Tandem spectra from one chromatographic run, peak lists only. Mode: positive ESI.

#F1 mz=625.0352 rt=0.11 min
m/z	477.9894	540.0057	558.0164	622.0293	623.0321
relative abundance	4	12	4	100	18

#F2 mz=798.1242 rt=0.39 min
m/z	160.0762	161.0790	177.1030	622.0288	623.0339
relative abundance	100	13	16	21	3

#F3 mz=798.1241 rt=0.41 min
m/z	160.0762	161.0791	177.1028	622.0295	623.0303
relative abundance	100	13	17	19	4

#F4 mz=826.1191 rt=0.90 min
m/z	146.0584	188.0705	189.0750	205.0979	622.0294	623.0334
relative abundance	3	27	5	12	100	17

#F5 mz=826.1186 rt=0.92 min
m/z	188.0707	205.0964	622.0283	623.0277
relative abundance	30	8	100	18

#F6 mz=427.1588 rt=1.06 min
m/z	128.9847	142.9990	201.0055	203.0559	219.0176	237.0286	247.0853	255.0232	273.0276	333.0293	381.0462	399.0579	427.1585
relative abundance	5	5	11	10	22	18	6	6	11	5	8	15	100

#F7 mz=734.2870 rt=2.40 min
m/z	137.0603	179.0719	180.0849	197.0823	376.1597	378.1068	381.1159	382.1209	397.0831
relative abundance	15	15	4	6	6	4	100	5	4

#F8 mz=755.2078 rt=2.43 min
m/z	289.0608	381.1187	397.0818	398.0850	399.0880	400.0927	415.0904	416.0968	622.0309	755.2045
relative abundance	5	5	100	14	26	7	13	5	5	6

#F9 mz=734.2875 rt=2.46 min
m/z	137.0592	179.0731	197.0818	381.1168	382.1235
relative abundance	13	10	5	100	14

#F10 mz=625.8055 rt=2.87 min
m/z	393.9723	475.9934	477.9908	478.9927	540.0056	541.0081	558.0121	559.0181	622.0282	623.0322	624.0333
relative abundance	4	4	5	3	12	11	3	5	61	100	16

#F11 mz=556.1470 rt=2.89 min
m/z	147.0453	153.0175	154.0214	171.0283	195.0314	219.0307	273.0775	274.0814
relative abundance	11	100	9	5	4	6	64	15

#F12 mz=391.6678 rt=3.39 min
m/z	177.0585	229.1413
relative abundance	20	100

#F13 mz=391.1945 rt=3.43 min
m/z	229.1419	391.1951
relative abundance	11	100

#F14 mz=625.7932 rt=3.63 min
m/z	457.2084	457.7089	475.9936	477.9901	535.7614	536.2623	540.0067	541.0087	558.0170	559.0193	592.3882	622.0291	623.0315	624.0347
relative abundance	12	6	5	5	23	14	11	11	4	4	5	59	100	17

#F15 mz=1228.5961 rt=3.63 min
m/z	163.0623	255.2151	273.2213	303.0495	430.3267	610.3929	765.1873	772.4580	1048.5371	1049.5280	1050.5365	1210.5721	1211.5537	1228.5924
relative abundance	9	6	8	5	10	10	10	11	15	10	7	15	7	100

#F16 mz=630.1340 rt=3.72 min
m/z	129.0572	203.0230	219.0169	303.0493	304.0533	324.0242	325.0353	331.0995	334.0635	377.0179	378.0247	395.0287	419.0288	503.0498
relative abundance	9	9	20	100	13	13	16	85	30	26	10	28	21	17

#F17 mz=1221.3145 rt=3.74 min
m/z	303.0507	304.0554	465.1038	466.1054
relative abundance	100	15	14	3

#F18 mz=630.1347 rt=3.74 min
m/z	303.0488	325.0290	331.1010	377.0253	428.3182	430.3347	534.7546	536.7645	590.3694	592.3859	609.3790	610.3926	617.7902	618.2922
relative abundance	61	25	100	22	26	39	22	47	27	30	22	33	45	23

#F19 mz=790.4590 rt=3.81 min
m/z	255.2109	435.2748	436.2773	575.3616	592.3846	593.3861	594.3910	610.3943	754.4364	755.4426	756.4441	772.4470	773.4503	774.4542
relative abundance	18	17	5	4	82	34	5	8	53	27	6	100	51	12

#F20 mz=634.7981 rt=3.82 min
m/z	145.0505	457.2066	457.7074	535.7625	536.2634	536.7623	544.7649	592.3835	610.3954	616.7837	617.2921	617.7910	625.7932	626.2968
relative abundance	11	48	23	100	76	23	10	23	18	23	12	12	26	17

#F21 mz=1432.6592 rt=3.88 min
m/z	400.2489	1030.5172	1090.5469	1091.5488	1372.6356	1373.6378	1374.6267	1430.6451	1432.6560
relative abundance	5	5	4	5	15	7	4	6	100

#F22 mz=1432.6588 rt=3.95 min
m/z	163.0612	1030.5187	1031.5262	1048.5359	1049.5369	1090.5447	1108.5449	1109.5601	1268.5842	1269.5961	1372.6390	1373.6399	1374.6443	1432.6592
relative abundance	1	2	1	2	2	2	2	1	2	1	7	4	2	100

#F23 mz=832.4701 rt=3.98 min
m/z	255.2114	435.2762	545.3484	574.3756	575.3759	592.3854	593.3880	634.3969	754.4381	755.4415	756.4451	814.4587	815.4630	816.4644
relative abundance	9	9	9	26	13	26	10	15	89	43	9	100	53	13

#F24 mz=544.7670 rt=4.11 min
m/z	97.0302	145.0496	161.1332	255.2111	273.2228	430.3332	448.3435	457.2065	457.7086	458.2071	527.7640	535.7620	536.2634	536.7647
relative abundance	8	13	13	14	12	23	14	67	29	8	13	100	77	22

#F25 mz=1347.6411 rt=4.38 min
m/z	163.0605	273.2217	295.1025	325.1146	399.3277	413.3056	415.3213	416.3246	417.3347	418.3393	577.3745	578.3788	579.3866
relative abundance	4	5	7	3	4	4	100	29	18	5	14	5	5

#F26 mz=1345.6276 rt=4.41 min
m/z	163.0608	273.2235	295.1020	325.1122	401.3421	415.3218	416.3255	417.3342	418.3387	577.3729	578.3789	579.3926
relative abundance	4	3	6	4	6	100	31	9	3	12	3	4

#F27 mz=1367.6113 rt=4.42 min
m/z	163.0608	295.1041	325.1165	399.3257	415.3196	416.3267	417.3376	418.3432	457.1655	577.3742	578.3785	579.3896	580.3922	1367.6094
relative abundance	13	25	19	11	38	28	100	26	8	11	19	44	18	61

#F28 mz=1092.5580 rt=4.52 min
m/z	133.0517	145.0479	149.0978	163.0584	255.2099	273.2210	325.1139	414.3378	1032.5361	1033.5411	1034.5404	1035.5450	1074.5360	1092.5621
relative abundance	4	11	6	7	8	8	5	4	95	55	16	5	4	100

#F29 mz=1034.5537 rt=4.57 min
m/z	145.0492	398.3208	415.3246	416.3458	417.3346	578.4093	739.4162	741.4648	1032.5291	1034.5488
relative abundance	7	5	8	8	9	9	4	9	8	100

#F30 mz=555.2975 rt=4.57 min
m/z	161.1344	163.0408	255.2082	414.3428	457.2108	457.7042	474.3578	513.2551	518.7575	519.2496	519.7482	527.7628	528.2682	528.7695
relative abundance	9	10	6	10	61	19	7	6	6	18	6	100	47	11

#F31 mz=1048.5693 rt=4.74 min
m/z	1048.5687
relative abundance	100

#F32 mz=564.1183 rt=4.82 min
m/z	147.0448	153.0193	273.0774	274.0808	295.0593	303.0575	305.0399	311.0316	321.0624	323.0431	329.0369	347.0441	348.0503	365.0553
relative abundance	16	29	100	15	26	9	10	9	4	5	16	34	6	40

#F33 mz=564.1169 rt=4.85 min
m/z	271.0414	315.1927	316.1981	366.1607	410.1562	459.2415	477.2447	478.2436	501.2404	519.2573	520.2620	521.2648	545.2341
relative abundance	7	24	6	6	4	7	24	9	5	100	34	7	5

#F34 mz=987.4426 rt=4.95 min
m/z	145.0485	163.0596	325.1103	502.2053	984.4294	987.4420
relative abundance	2	6	2	2	2	100

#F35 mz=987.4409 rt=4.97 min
m/z	145.0431	347.2482	987.4405
relative abundance	3	3	100

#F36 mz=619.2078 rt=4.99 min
m/z	289.9427	331.9541	351.9611	353.9548	393.9696	413.9774	415.9741	455.9872	457.9855	475.9943	477.9893	540.0063	541.0083	558.0149
relative abundance	6	8	7	5	20	13	13	21	7	20	40	100	8	31

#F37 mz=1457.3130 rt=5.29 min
m/z	86.0985	116.0714	143.1196	187.1429	229.1570	272.1642	1418.2902	1418.6268	1418.9474	1419.2817	1419.6335	1420.2968	1451.3030	1457.3164
relative abundance	16	15	7	6	18	8	7	9	19	12	7	7	6	100

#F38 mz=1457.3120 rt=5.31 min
m/z	116.0715	143.1196	187.1466	229.1556	272.1593	1381.2753	1418.6228	1418.9618	1419.2810	1419.6067	1419.9581	1420.2834	1451.9723	1457.3107
relative abundance	17	7	9	12	6	7	9	8	12	9	7	6	6	100

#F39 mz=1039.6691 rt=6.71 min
m/z	104.1072	125.0005	184.0740	185.0791	483.2494	520.3416	521.3460	522.3465	542.3231	543.3235	1039.6733
relative abundance	4	4	100	8	10	65	21	4	9	5	14

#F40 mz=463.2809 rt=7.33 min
m/z	95.0859	98.9854	109.1028	127.0153	133.1028	155.0100	161.1343	183.0439	337.2740	338.2770
relative abundance	8	8	3	12	4	6	3	5	100	24

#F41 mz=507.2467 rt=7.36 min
m/z	124.9372	170.9799	227.0062	461.2056	462.2064	479.2113	507.2478
relative abundance	21	57	12	9	4	3	100

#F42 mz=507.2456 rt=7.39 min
m/z	124.9385	170.9799	188.9929	227.0060	461.2054	479.2123	507.2478
relative abundance	17	51	4	14	30	4	100

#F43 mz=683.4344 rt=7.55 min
m/z	683.3328	683.4349
relative abundance	4	100

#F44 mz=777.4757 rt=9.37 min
m/z	125.0015	184.0739	347.0938	774.5033	777.4767
relative abundance	3	100	4	5	42

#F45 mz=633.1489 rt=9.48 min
m/z	299.0591	357.0692	633.1517
relative abundance	5	5	100

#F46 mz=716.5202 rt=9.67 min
m/z	95.0872	109.1006	306.2770	337.2750	573.4885	574.4899	575.5031	576.5105	577.5067	599.4254	599.4990	600.5138	621.4844	622.4916
relative abundance	6	6	5	4	7	6	100	49	12	5	13	8	14	5

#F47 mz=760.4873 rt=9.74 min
m/z	164.0117	167.9799	184.0727	185.9901	337.2765	426.2289	439.2200	457.2323	458.2368	504.2441	573.4847	574.4804	617.4652	760.4874
relative abundance	5	4	28	10	6	5	9	14	6	9	14	5	4	100

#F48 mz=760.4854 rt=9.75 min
m/z	120.9666	167.9797	184.0727	185.9946	195.0081	337.2721	426.2351	439.2271	457.2348	504.2418	573.4899	758.5679	760.4890
relative abundance	4	5	21	5	8	5	9	8	11	6	10	3	100

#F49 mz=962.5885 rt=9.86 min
m/z	681.3464	682.3480	683.3594	684.3630	736.5328	799.5264	962.5891
relative abundance	7	2	8	3	1	1	100

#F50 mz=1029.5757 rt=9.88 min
m/z	721.3362	736.5292	737.5314	961.5877	962.5875	963.5918
relative abundance	5	25	7	100	61	23

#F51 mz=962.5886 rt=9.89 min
m/z	681.3459	682.3531	683.3600	684.3658	736.5302	737.5350	760.4915	799.5339	962.5881
relative abundance	9	3	9	3	5	4	1	3	100

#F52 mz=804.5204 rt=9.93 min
m/z	736.5337	737.5356	738.5374	758.5169	763.4272	802.5304
relative abundance	100	43	14	4	3	5

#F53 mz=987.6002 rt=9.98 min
m/z	681.3403	760.4855	761.4923	987.5999
relative abundance	4	8	6	100

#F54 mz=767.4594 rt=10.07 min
m/z	120.9682	164.0098	195.0023	323.1978	325.2172	489.2356	601.5156	623.4941	721.4714	722.4976	764.5256	765.4615	765.5310	767.4590
relative abundance	7	13	14	12	11	11	9	13	7	9	13	8	14	100

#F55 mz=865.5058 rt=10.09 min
m/z	519.2957	520.2976	797.5187	798.5214	799.5250	800.5290	819.4956
relative abundance	12	4	100	61	14	4	3

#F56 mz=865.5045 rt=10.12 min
m/z	519.2918	797.5179	798.5209	799.5228	800.5298	819.4994
relative abundance	11	100	67	16	3	4

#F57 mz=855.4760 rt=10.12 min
m/z	283.0206	519.2947	520.2940	575.5010	797.5195	798.5209	799.5255
relative abundance	23	9	4	3	100	62	12

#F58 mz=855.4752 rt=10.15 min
m/z	283.0193	284.0237	519.2893	575.5057	576.5033	597.4842	797.5174	798.5239	799.5267	853.5805
relative abundance	100	6	6	14	10	4	71	33	8	4

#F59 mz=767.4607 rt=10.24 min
m/z	164.0100	170.9796	195.0028	323.1972	325.2087	465.2398	467.2541	487.2209	488.2296	489.2346	490.2372	623.4964	627.5498	767.4609
relative abundance	2	4	3	9	6	6	6	6	2	8	3	2	2	100

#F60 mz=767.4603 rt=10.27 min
m/z	164.0102	170.9801	195.0023	323.1972	324.2026	325.2108	465.2385	466.2423	467.2523	487.2161	488.2216	489.2410	765.5351	767.4600
relative abundance	2	5	4	7	2	9	5	3	7	7	2	6	2	100

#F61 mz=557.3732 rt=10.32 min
m/z	148.9984	449.3731	557.3718
relative abundance	81	21	100

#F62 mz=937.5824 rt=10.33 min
m/z	337.2773	683.3570	684.3602	745.4816	767.4581	768.4631	769.4730	773.5203	804.5574	805.5475	937.5856
relative abundance	2	5	4	3	28	13	5	2	4	2	100

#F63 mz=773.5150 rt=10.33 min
m/z	146.9827	184.0733	495.2867	496.2852	519.2937	573.4857	595.4717	651.4572	719.4661	769.4645	770.4614	770.4984	771.4865	773.5176
relative abundance	5	10	6	4	8	6	11	5	6	5	7	6	10	100

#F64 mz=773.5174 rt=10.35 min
m/z	146.9830	184.0738	493.2754	495.2933	496.2982	519.2945	520.2896	573.4842	595.4733	651.4564	652.4725	719.4659	770.5109	773.5180
relative abundance	10	12	4	8	3	7	4	5	10	5	3	8	3	100

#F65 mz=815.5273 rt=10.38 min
m/z	216.9216	377.2678	378.2672	461.2506	745.4722	746.4878	760.4875	815.5287
relative abundance	2	10	3	2	4	2	2	100

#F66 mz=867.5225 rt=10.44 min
m/z	519.2956	521.3059	799.5329	800.5370	801.5379
relative abundance	6	3	100	59	12

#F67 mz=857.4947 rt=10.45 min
m/z	283.0198	519.2906	521.3150	575.4941	597.4871	799.5344	800.5364	801.5410
relative abundance	19	4	5	6	4	100	49	9

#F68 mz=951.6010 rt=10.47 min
m/z	427.3100	681.3613	767.4543	768.4619	951.6025
relative abundance	5	5	14	7	100

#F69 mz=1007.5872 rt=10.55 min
m/z	767.4598	768.4690	939.6008	940.6019	941.6088	942.6145
relative abundance	4	4	100	70	19	5

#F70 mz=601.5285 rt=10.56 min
m/z	557.4988	601.5294
relative abundance	4	100

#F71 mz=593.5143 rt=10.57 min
m/z	81.0719	95.0867	121.1023	123.1190	239.2394	245.2256	257.2509	263.2351	313.2756	314.2797	337.2741	338.2772	575.5032	576.5062
relative abundance	6	6	5	8	6	11	4	14	100	20	72	23	21	14

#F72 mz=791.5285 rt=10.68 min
m/z	226.9528	377.2639	791.5294
relative abundance	5	5	100

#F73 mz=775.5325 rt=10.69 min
m/z	146.9822	184.0716	495.2926	496.2956	521.3057	522.3051	573.4900	595.4758	719.4670	773.4911	775.5314
relative abundance	19	9	12	6	11	5	9	12	12	9	100

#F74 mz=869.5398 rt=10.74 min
m/z	521.3088	801.5500	802.5522	803.5591	804.5498
relative abundance	8	100	48	15	4

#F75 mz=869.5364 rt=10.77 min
m/z	521.3129	801.5488	802.5547	803.5583	823.5307
relative abundance	4	100	51	13	3

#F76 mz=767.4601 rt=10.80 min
m/z	170.9778	195.0033	323.1982	325.2084	465.2354	467.2508	487.2167	488.2214	489.2344	765.4985	767.4595
relative abundance	6	6	8	11	4	3	9	5	9	3	100

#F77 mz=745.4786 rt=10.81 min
m/z	109.1023	148.9979	167.0064	465.2372	467.2544	597.4884	598.4903	619.4681	620.4742	621.4797	637.4788	742.4507	743.4571	745.4752
relative abundance	5	75	6	11	9	31	14	66	35	5	5	5	6	100

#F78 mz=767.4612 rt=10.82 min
m/z	170.9820	325.2096	465.2367	467.2651	487.2154	488.2220	489.2340	490.2351	767.4601
relative abundance	3	6	8	3	9	6	8	3	100

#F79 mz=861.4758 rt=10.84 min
m/z	283.0185	605.2425	606.2354	635.4661	745.4764	801.5493	858.5677	859.0760	861.4786
relative abundance	5	5	6	11	8	6	6	4	100

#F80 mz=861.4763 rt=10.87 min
m/z	216.9191	226.9555	283.0178	583.2506	605.2311	745.4736	746.4748	804.5359	859.0681	859.1931	861.4760
relative abundance	5	4	8	6	9	7	6	5	5	8	100

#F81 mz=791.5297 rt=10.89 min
m/z	158.9632	216.9246	226.9520	265.7857	511.2889	512.2928	535.2872	536.2902	615.5020	657.5130	789.4570	789.5554	791.5296
relative abundance	2	2	2	2	9	2	10	3	6	2	2	7	100

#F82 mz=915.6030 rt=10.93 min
m/z	226.9482	619.4761	659.3627	745.4747	746.4845	915.6036
relative abundance	3	3	4	10	6	100

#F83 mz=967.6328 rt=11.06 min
m/z	226.9493	683.3647	767.4716	967.6317
relative abundance	3	4	3	100

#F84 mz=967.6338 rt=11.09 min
m/z	683.3652	687.3897	769.4741	777.5452	778.5560	803.5710	967.6361
relative abundance	3	3	3	15	7	3	100

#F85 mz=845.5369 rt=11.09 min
m/z	521.3090	777.5485	778.5533	779.5535	780.5623
relative abundance	4	100	52	14	5

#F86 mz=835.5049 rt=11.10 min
m/z	497.3107	521.3029	767.4569	769.4694	777.5500	778.5562	779.5604
relative abundance	4	6	7	5	100	54	12

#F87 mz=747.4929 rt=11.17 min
m/z	148.9978	263.2368	465.2362	467.2521	597.4890	599.5060	600.5059	619.4689	620.4725	621.4816	622.4900	623.4948	745.4757	747.4904
relative abundance	100	7	7	20	12	23	11	38	13	48	30	7	74	65

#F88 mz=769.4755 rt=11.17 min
m/z	158.9644	170.9778	195.0030	216.9234	325.2129	467.2521	468.2617	489.2416	490.2429	513.3832	637.4802	767.4600	769.4730
relative abundance	3	7	4	3	15	7	3	13	5	4	5	50	100

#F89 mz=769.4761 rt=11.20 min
m/z	170.9812	216.9239	226.9565	295.8995	323.1974	325.2110	326.2179	465.2340	467.2523	468.2563	489.2356	490.2362	767.4617	769.4772
relative abundance	4	3	4	2	3	20	3	2	11	3	11	4	30	100

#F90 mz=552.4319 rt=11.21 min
m/z	90.9791	107.0884	147.1167	247.1460	298.3454	550.6305
relative abundance	5	4	4	3	4	100

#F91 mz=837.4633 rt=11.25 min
m/z	216.9249	317.8818	489.2307	767.4559	768.4645	769.4789	770.4789	771.4867
relative abundance	6	8	8	17	8	100	63	10

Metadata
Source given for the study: food metagenome
Acquired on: maXis
Extract: ethanol
Material: food and beverage
Method: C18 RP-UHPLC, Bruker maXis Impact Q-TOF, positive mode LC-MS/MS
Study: Global Foodomics dataset 3500
Tags: food
Accession: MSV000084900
